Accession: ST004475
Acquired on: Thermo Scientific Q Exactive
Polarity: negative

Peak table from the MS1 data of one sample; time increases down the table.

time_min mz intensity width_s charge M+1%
10.22 190.935 7.6e4 19 - -
10.22 497.971 3.8e4 26 - -
10.22 167.973 3.6e4 28 - -
10.23 96.940 7.2e4 3 - -
10.24 175.025 5.6e4 14 - -
10.26 96.960 2.8e5 4 - -
10.26 123.027 5.4e4 95 - -
10.26 324.083 5.2e4 32 - -
10.27 362.039 5.3e4 26 - -
10.28 97.000 3.3e5 7 - -
10.31 97.000 3.0e5 4 - -
10.31 132.086 6.9e4 34 - -
10.33 194.906 1.1e5 27 - -
10.34 96.961 2.8e5 7 - -
10.34 122.033 1.6e5 8 - -
10.34 105.955 5.6e4 5 - -
10.34 136.863 3.6e4 2 - -
10.37 140.963 2.1e5 6 - -
10.38 96.939 2.8e5 6 - -
10.38 105.955 3.5e4 7 - -
10.39 78.982 6.7e4 2 - -
10.39 191.105 5.3e4 2 - -
10.40 115.004 7.0e4 18 - -
10.42 140.964 2.1e5 7 - -
10.42 83.001 4.6e4 46 - -
10.43 652.171 4.8e4 7 - -
10.45 190.936 4.8e4 13 - -
10.46 98.974 1.4e5 33 - -
10.46 136.863 5.0e4 57 - -
10.47 97.000 2.6e5 15 - -
10.52 83.049 3.9e4 13 - -
10.54 132.868 1.8e5 178 - -
10.55 535.084 5.3e4 8 2 39
10.56 96.939 2.1e5 9 - -
10.56 104.021 7.4e4 170 - -
10.56 333.531 7.3e4 10 - -
10.56 633.126 5.7e4 10 1 23
10.57 333.029 3.7e5 10 - -
10.57 334.026 1.7e5 10 2 20
10.57 156.999 8.5e4 45 - -
10.57 150.921 4.3e4 12 - -
10.58 97.001 1.4e5 4 - -
10.60 305.571 1.1e5 10 2 23
10.60 105.955 7.4e4 12 - -
10.60 306.067 4.5e4 9 - -
10.60 177.077 4.2e4 177 - -
10.61 179.038 2.5e5 78 - -
10.61 161.082 3.6e4 193 - -
10.62 122.033 1.7e5 15 1 8
10.62 134.866 7.5e4 172 - -
10.62 203.093 3.9e4 177 - -
10.65 141.071 2.1e5 17 - -
10.65 148.906 7.9e4 44 - -
10.66 481.977 8.9e4 19 - -
10.66 83.049 4.6e4 63 - -
10.67 122.033 1.7e5 7 - -
10.67 96.960 1.6e5 6 - -
10.67 105.955 6.0e4 4 - -
10.69 423.030 1.0e5 21 - -
10.69 78.936 4.8e4 13 - -
10.71 96.939 1.7e5 9 - -
10.72 402.011 4.0e4 21 - -
10.79 96.960 1.9e5 5 - -
10.82 96.960 2.0e5 2 - -
10.83 115.004 5.8e4 19 - -
10.85 96.939 1.5e5 3 - -
10.86 96.960 1.8e5 8 - -
10.87 105.955 5.3e4 11 - -
10.88 141.071 2.0e5 8 - -
10.88 97.000 1.4e5 8 - -
10.88 78.981 3.9e4 4 - -
10.91 140.964 2.1e5 15 - -
10.91 83.001 4.7e4 26 - -
10.93 105.955 6.5e4 4 - -
10.96 83.049 4.7e4 22 - -
10.96 78.981 3.8e4 13 - -
10.97 179.038 2.5e5 3 - -
10.97 141.071 2.0e5 12 - -
10.98 521.983 8.2e4 24 - -
10.98 442.017 7.0e4 23 - -
11.03 140.963 1.8e5 9 - -
11.08 535.084 2.0e5 10 2 37
11.08 156.999 7.6e4 22 - -
11.11 105.955 4.8e4 12 - -
11.12 83.050 3.6e4 3 - -
11.13 140.963 2.0e5 9 - -
11.13 96.939 1.1e5 6 - -
11.13 141.070 8.6e4 2 - -
11.13 98.974 6.6e4 16 - -
11.17 97.000 1.1e5 6 - -
11.18 96.940 8.5e4 4 - -
11.18 83.001 3.5e4 4 - -
11.24 105.017 1.5e5 175 - -
11.25 141.070 2.0e5 6 - -
11.25 97.000 1.0e5 6 - -
11.31 97.001 8.3e4 6 - -
11.31 105.955 5.0e4 12 - -
11.31 83.050 3.8e4 5 - -
11.34 140.963 2.0e5 6 - -
11.34 96.939 1.0e5 4 - -
11.34 156.999 7.7e4 16 - -
11.34 83.001 4.8e4 21 - -
11.35 141.070 1.7e5 4 - -
11.38 227.101 7.7e4 37 - -
11.38 105.955 5.2e4 4 - -
11.40 242.176 6.1e4 332 - -
11.40 165.038 3.8e4 169 - -
11.41 98.974 5.6e4 10 - -
11.43 265.057 4.6e4 31 - -
11.45 141.070 2.0e5 13 - -
11.45 97.000 9.3e4 9 - -
11.45 83.049 4.7e4 36 - -
11.47 105.955 4.7e4 5 - -
11.48 96.939 8.8e4 4 - -
11.48 83.001 4.4e4 5 - -
11.49 140.963 1.9e5 12 - -
11.55 156.999 7.7e4 14 - -
11.56 97.001 7.5e4 8 - -
11.57 148.906 6.3e4 34 - -
11.61 140.964 1.9e5 5 - -
11.61 122.033 1.7e5 26 - -
11.61 98.974 4.7e4 2 - -
11.65 98.974 4.8e4 3 - -
11.75 155.874 5.1e4 175 - -
11.76 156.999 7.8e4 29 - -
11.77 141.071 1.9e5 16 - -
11.83 148.906 5.9e4 5 - -
11.83 105.955 5.2e4 21 - -
11.88 140.964 1.9e5 14 - -
11.89 97.000 7.4e4 13 - -
11.89 105.955 5.0e4 4 - -
11.90 148.907 6.2e4 28 - -
11.93 140.963 1.9e5 5 - -
11.96 96.939 6.5e4 4 - -
11.97 98.974 4.2e4 5 - -
11.98 141.071 1.9e5 8 - -
11.98 97.000 7.2e4 4 - -
12.00 140.964 1.8e5 9 - -
12.02 105.955 5.2e4 10 - -
12.04 98.974 3.8e4 3 - -
12.09 140.963 1.9e5 4 - -
12.09 96.939 6.8e4 22 - -
12.14 98.974 4.1e4 7 - -
12.15 105.955 4.9e4 4 - -
12.15 123.989 4.0e4 140 - -
12.16 156.999 7.7e4 23 - -
12.19 140.963 1.9e5 7 - -
12.22 97.001 6.0e4 11 - -
12.22 181.947 4.8e4 168 - -
12.23 98.974 4.4e4 7 - -
12.26 246.981 5.0e4 80 - -
12.35 141.071 2.1e5 5 - -
12.35 83.049 4.9e4 40 - -
12.35 115.004 4.9e4 11 - -
12.36 180.924 5.7e4 138 - -
12.36 105.955 5.5e4 15 - -
12.36 148.906 5.3e4 3 - -
12.40 96.939 7.7e4 19 - -
12.40 83.001 5.0e4 12 - -
12.41 140.963 2.0e5 4 - -
12.43 217.108 3.6e4 4 - -
12.45 259.119 8.5e4 356 - -
12.47 105.955 5.8e4 4 - -
12.48 141.071 2.2e5 4 - -
12.49 143.916 1.3e5 50 - -
12.49 97.000 7.7e4 9 - -
12.49 277.129 4.6e4 187 - -
12.50 140.963 2.2e5 5 - -
12.50 122.033 1.9e5 47 - -
12.50 156.999 7.1e4 7 - -
12.50 260.892 4.2e4 172 - -
12.51 215.092 6.7e4 336 - -
12.53 141.070 2.1e5 4 - -
12.53 140.963 1.7e5 3 - -
12.59 141.071 2.0e5 2 - -
12.62 156.998 6.7e4 3 - -
12.63 141.070 2.2e5 4 - -
12.63 140.962 9.7e4 4 - -
12.63 132.982 3.8e4 48 - -
12.66 105.955 6.2e4 7 - -
12.68 156.998 6.7e4 4 - -
12.69 96.939 7.0e4 12 - -
12.69 83.001 4.5e4 19 - -
12.70 223.020 1.8e5 143 1 7
12.70 213.150 6.3e4 4 - -
12.70 136.863 6.0e4 23 - -
12.70 158.082 5.9e4 2 - -
12.70 271.228 5.4e4 2 - -
12.70 144.067 5.0e4 4 - -
12.70 158.989 4.2e4 356 - -
12.70 172.098 3.9e4 6 - -
12.71 260.976 1.3e5 291 - -
12.71 298.932 7.1e4 190 - -
12.71 224.803 5.2e4 29 - -
12.72 141.071 2.2e5 4 - -
12.72 134.865 1.1e5 175 - -
12.73 234.976 8.5e4 190 - -
12.74 162.960 3.7e4 81 - -
12.75 146.966 3.1e5 113 - -
12.75 156.999 7.4e4 8 - -
12.75 148.907 7.2e4 45 - -
12.75 204.971 5.6e4 93 - -
12.76 187.061 5.2e4 270 - -
12.77 143.991 6.2e4 87 - -
12.77 118.993 3.5e4 28 - -
12.78 282.958 9.5e4 91 - -
12.79 141.071 2.1e5 7 - -
12.79 205.072 6.2e4 30 - -
12.80 175.061 7.7e4 95 - -
12.80 83.049 4.4e4 40 - -
12.81 165.019 1.2e5 70 - -
12.83 200.955 3.9e4 102 - -
12.84 161.046 1.2e5 45 - -
12.86 129.019 1.2e5 45 - -
12.86 115.004 9.6e4 26 - -
12.86 177.040 5.7e4 22 - -
12.88 99.006 3.2e5 155 - -
12.89 103.004 3.9e5 12 1 3
12.90 141.071 1.7e5 12 - -
12.90 203.056 4.0e4 32 - -
12.92 189.040 4.2e4 14 - -
12.93 175.025 4.2e4 10 - -
12.93 98.972 4.1e4 11 - -
12.94 119.077 4.3e4 6 - -
12.94 171.911 3.7e4 12 - -
12.94 163.025 3.5e4 16 - -
12.96 122.033 1.6e5 8 - -
12.98 179.038 2.7e5 123 - -
12.98 173.009 3.7e4 17 - -
13.01 196.895 8.9e4 9 - -
13.01 114.934 4.8e4 10 - -
13.02 194.906 3.5e5 10 - -
13.02 99.926 1.8e5 52 - -
13.02 160.935 1.4e5 10 - -
13.02 97.000 1.2e5 9 - -
13.02 117.929 1.1e5 10 - -
13.02 294.993 7.7e4 17 - -
13.02 159.939 6.9e4 8 - -
13.02 195.906 5.6e4 7 - -
13.02 191.104 4.5e4 13 - -
13.03 158.939 3.0e5 11 - -
13.03 115.921 5.2e4 8 - -
13.03 105.955 4.6e4 13 - -
13.04 111.009 3.1e5 22 - -
13.04 136.892 6.5e4 10 - -
13.05 134.895 2.0e5 10 - -
13.06 78.981 3.5e4 19 - -
13.07 96.939 9.7e4 11 - -
13.08 156.999 1.0e5 17 - -
13.08 159.965 7.0e4 24 - -
13.09 176.936 1.2e5 23 - -
13.09 98.974 8.4e4 37 - -
13.10 314.906 7.3e4 24 - -
13.12 194.946 2.7e5 27 - -
13.13 174.947 2.1e5 43 - -
13.13 156.998 8.9e4 4 - -
13.17 140.963 1.7e5 16 - -
13.17 118.994 5.2e4 8 - -
13.17 83.001 4.7e4 34 - -
13.17 121.039 4.1e4 4 - -
13.18 96.939 1.3e5 20 - -
13.18 78.936 3.5e4 31 - -
13.20 105.955 4.5e4 6 - -
13.21 97.001 9.4e4 8 - -
13.24 115.077 1.3e5 540 - -
13.25 140.963 1.6e5 7 - -
13.25 156.999 1.1e5 18 - -
13.25 154.940 3.5e4 29 - -
13.26 157.123 1.7e5 533 - -
13.26 171.139 1.1e5 528 - -
13.28 141.070 1.6e5 11 - -
13.28 97.000 9.8e4 7 - -
13.29 105.955 4.7e4 6 - -
13.29 83.049 3.9e4 22 - -
13.39 140.964 1.6e5 4 - -
13.42 269.212 6.8e4 3 - -
13.42 299.202 4.9e4 4 - -
13.46 155.063 3.6e4 17 - -
13.53 105.955 4.5e4 5 - -
13.55 97.000 7.2e4 8 - -
13.55 155.064 3.5e4 6 - -
13.56 140.963 1.3e5 4 - -
13.57 141.070 1.3e5 3 - -
13.59 140.964 1.7e5 11 - -
13.60 96.939 6.8e4 4 - -
13.60 97.001 5.5e4 3 - -
13.60 105.955 3.9e4 9 - -
13.62 156.999 1.1e5 16 - -
13.64 143.108 1.3e5 529 - -
13.64 97.000 7.2e4 11 - -
13.66 141.071 1.6e5 18 - -
13.70 98.974 4.3e4 15 - -
13.73 140.963 1.6e5 4 - -
13.73 83.001 4.7e4 4 - -
13.74 111.020 3.5e5 3 - -
13.74 98.025 3.1e5 3 - -
13.74 116.035 1.4e5 3 - -
13.74 130.051 9.6e4 3 - -
13.74 92.034 8.0e4 3 - -
13.74 144.067 6.6e4 3 - -
13.74 77.015 6.0e4 4 - -
13.74 120.987 5.4e4 3 - -
13.74 158.082 5.3e4 3 - -
13.74 121.073 4.8e4 3 - -
13.74 172.098 4.0e4 4 - -
13.75 83.049 4.3e4 23 - -
13.83 105.955 4.6e4 20 - -
13.85 199.170 1.2e5 523 - -
13.85 115.004 3.8e4 21 - -
13.86 98.974 3.4e4 5 - -
13.87 141.071 1.6e5 6 - -
13.87 97.000 6.3e4 11 - -
13.87 155.064 3.7e4 25 - -
13.92 140.963 1.4e5 8 - -
13.92 96.939 5.3e4 7 - -
13.94 141.071 1.6e5 4 - -
13.94 98.974 3.8e4 4 - -
13.99 141.071 1.5e5 4 - -
14.00 96.939 6.3e4 18 - -
14.00 118.994 4.8e4 4 - -
14.01 140.963 1.8e5 8 - -
14.01 97.001 4.6e4 5 - -
14.02 140.964 1.6e5 6 - -
14.07 141.070 1.6e5 4 - -
14.09 97.000 5.8e4 16 - -
14.11 198.954 4.6e4 137 - -
14.12 98.974 3.6e4 10 - -
14.13 135.051 4.1e4 4 - -
14.16 96.939 5.0e4 3 - -
14.16 105.955 3.8e4 8 - -
14.17 281.249 5.2e4 11 - -
14.25 148.907 4.9e4 58 - -
14.27 140.963 1.6e5 8 - -
14.31 141.071 1.2e5 3 - -
14.31 97.001 3.8e4 3 - -
14.35 155.063 3.6e4 6 - -
14.36 141.070 1.7e5 14 - -
14.36 83.049 3.9e4 14 - -
14.39 156.999 1.1e5 56 - -
14.40 140.963 1.7e5 11 - -
14.47 246.981 5.2e4 113 - -
14.62 141.070 1.7e5 4 - -
14.63 97.000 5.2e4 4 - -
14.63 83.049 4.1e4 4 - -
14.63 155.064 3.8e4 4 - -
14.64 181.009 8.4e4 121 - -
14.67 116.035 2.2e5 3 - -
14.67 140.963 2.0e5 6 - -
14.67 130.051 1.3e5 3 - -
14.67 92.035 1.1e5 3 - -
14.67 90.028 9.1e4 3 - -
14.67 158.082 8.4e4 3 - -
14.67 144.067 8.2e4 3 - -
14.67 118.051 6.7e4 3 - -
14.67 124.052 6.4e4 3 - -
14.67 120.988 6.0e4 2 - -
14.67 83.001 5.5e4 7 - -
14.67 172.098 4.5e4 4 - -
14.67 116.973 4.4e4 3 - -
14.67 88.998 4.0e4 3 - -
14.67 153.017 4.0e4 3 - -
14.67 127.015 3.6e4 3 - -
14.71 154.940 3.9e4 29 - -
14.75 105.955 5.1e4 42 - -
14.81 204.971 6.1e4 113 - -
14.82 141.070 1.6e5 5 - -
14.83 162.960 4.2e4 95 - -
14.84 97.001 4.3e4 5 - -
14.85 141.071 1.5e5 6 - -
14.87 96.939 5.0e4 10 - -
14.87 83.001 3.8e4 10 - -
14.89 140.963 1.3e5 3 - -
14.95 141.070 1.6e5 10 - -
14.95 97.000 4.9e4 12 - -
14.96 156.999 1.2e5 38 - -
15.06 140.963 1.6e5 6 - -
15.06 96.939 5.0e4 9 - -
15.06 83.001 3.8e4 12 - -
15.06 154.940 3.7e4 13 - -
15.16 140.964 1.4e5 3 - -
15.17 141.071 1.5e5 3 - -
15.22 141.071 1.9e5 16 - -
15.22 97.000 5.6e4 9 - -
15.24 141.070 1.1e5 6 - -
15.25 140.964 1.6e5 8 - -
15.32 156.998 1.1e5 2 - -
15.32 96.939 5.9e4 10 - -
15.32 154.941 3.4e4 10 - -
15.34 135.045 1.1e5 336 - -
15.34 87.020 8.1e4 19 - -
15.34 88.004 7.6e4 3 - -
15.34 83.001 4.2e4 10 - -
15.34 291.145 3.8e4 27 - -
15.34 230.103 3.7e4 4 - -
15.35 74.024 2.9e5 18 - -
15.35 116.035 1.9e5 3 - -
15.35 184.098 1.4e5 16 - -
15.35 88.040 1.0e5 22 - -
15.35 118.051 9.2e4 3 - -
15.35 92.034 6.7e4 3 - -
